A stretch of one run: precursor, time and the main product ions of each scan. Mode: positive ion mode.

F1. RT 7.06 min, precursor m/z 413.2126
252.9645 100
300.1725 90
371.1812 88
321.2787 84
353.6515 64
185.8860 62
324.7698 62
162.9342 60
283.2596 60
220.0420 57
396.4161 53
327.0801 48
328.1356 9

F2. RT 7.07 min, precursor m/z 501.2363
417.9157 100
385.3594 87
184.8844 83
397.2011 83
178.1799 82
191.0223 78
437.2450 78
456.3341 76
117.0855 74
452.8333 70
158.9626 67
487.0982 67
494.5410 67
499.2303 63
471.3358 59
442.1859 56
499.4526 52
481.2693 48
493.0064 48
463.1893 43
498.3813 39

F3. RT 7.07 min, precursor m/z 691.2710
252.8759 100
392.3176 87
597.3171 87
270.9720 85
688.3777 83
364.9650 80
179.9642 78
337.2727 72
184.8969 70
372.1558 69
345.1953 67
363.1840 67
689.3911 67
352.7874 65
563.1014 65
436.8202 63
548.3742 63
645.4412 63
625.2898 61
663.4440 59
216.9267 57
646.4275 57
346.7984 56
337.1082 54
621.4041 52
150.0574 50
284.1076 50
347.7849 50
641.0144 48
182.8916 44
358.1457 44
385.8558 44
467.3733 44
689.1477 44
310.2379 41
478.7838 39

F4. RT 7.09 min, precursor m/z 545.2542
293.9227 100
283.2628 94
193.0577 84
543.3807 82
188.0630 76
346.7722 76
333.1841 71
165.0853 69
365.8247 69
540.8776 65
528.3472 63
518.5120 59
541.8685 57
314.0212 55
543.1201 53
504.8309 47
453.4390 43
220.8782 22
170.8786 10
175.8602 10
362.3537 10

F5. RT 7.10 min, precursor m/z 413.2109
277.1827 100
374.1240 72
184.8806 67
239.0989 59
263.0112 55
196.0307 47
198.1822 45
164.9856 39
378.4053 39
233.7832 8

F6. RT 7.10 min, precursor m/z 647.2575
351.8496 100
118.9991 97
171.0192 89
320.1950 86
353.2606 81
439.7366 81
121.0180 79
184.8860 79
232.9532 77
383.0070 74
137.0085 73
158.9600 71
374.2972 71
411.2253 69
242.9302 68
396.9194 66
218.9127 65
365.1322 65
371.1542 65
155.0201 63
226.9532 61
354.8950 61
375.2836 58
503.3117 58
587.1411 58
643.4503 58
645.4559 55
612.3973 53
631.0809 53
505.3051 52
299.1835 50
391.1003 50
586.3552 50
345.7834 48
411.1809 48
442.6922 48

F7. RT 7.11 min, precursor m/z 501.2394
499.3636 100
477.9263 53
184.8888 51
333.9438 51
356.2349 49
186.8940 47
297.1697 45
447.3232 42
451.1873 42
458.1555 42
459.0762 42
464.1947 42
107.9649 39
271.8770 39
303.8248 39
346.2463 37
348.7208 36
459.1956 36
492.9533 36
174.0149 34
369.1250 31
427.2889 31
428.3222 31
411.1487 30
298.8842 28
425.2919 28
493.9304 28
407.3440 27
496.3484 27
284.6883 25

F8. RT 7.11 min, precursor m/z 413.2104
397.1813 100
142.9396 96
158.8346 88
163.1121 88
184.8860 88
131.0824 78
197.1446 76
354.7789 71
324.2894 69
411.2052 69
186.8886 65
345.2360 57
208.1070 53
359.2539 49

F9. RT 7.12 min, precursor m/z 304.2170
212.2350 100
207.0289 46
196.9738 31
162.0690 30
286.8718 16

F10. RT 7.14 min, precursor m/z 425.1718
135.1214 100
154.8073 100
320.1600 92
168.9307 83
272.8463 77
177.9942 74
338.1290 70
116.9845 68
311.2874 66
179.9672 57
137.0437 53
184.8918 34

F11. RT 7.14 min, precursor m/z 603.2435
178.9940 100
479.4075 62
303.8669 61
213.0139 57
173.1578 53
137.1346 50
400.8713 50
463.1669 50
184.8972 49
405.3307 48
481.0955 47
557.4210 47
185.8836 45
393.0202 45
434.2406 45
463.1969 44
163.9777 43
309.1597 42
135.0011 41
506.3579 38
371.1626 36
535.3201 34
228.9974 33
362.1499 32
601.0596 31
601.4602 31
385.1725 30
451.2641 30
600.4937 30
434.7269 28
559.3869 26

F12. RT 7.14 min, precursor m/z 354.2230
99.0616 100
97.0495 59
289.2571 54
307.1961 49
186.2175 42
285.1322 38
337.1636 30
251.9530 18
215.9520 11
273.2607 5

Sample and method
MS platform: maXis
Preparation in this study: Compounds diluted from 10 mM DMSO stock to 10 µM in methanol; Kinetex C18 column, 7 min water-acetonitrile gradient with 0.1% formic acid; maXis qTOF, positive ESI, data-dependent MS/MS.
Study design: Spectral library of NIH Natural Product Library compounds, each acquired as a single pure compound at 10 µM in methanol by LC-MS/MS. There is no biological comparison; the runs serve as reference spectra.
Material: natural product library compound MLS001141366
Run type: standard
Method: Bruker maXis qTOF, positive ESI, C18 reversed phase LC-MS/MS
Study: NIH Natural Products Library
Accession: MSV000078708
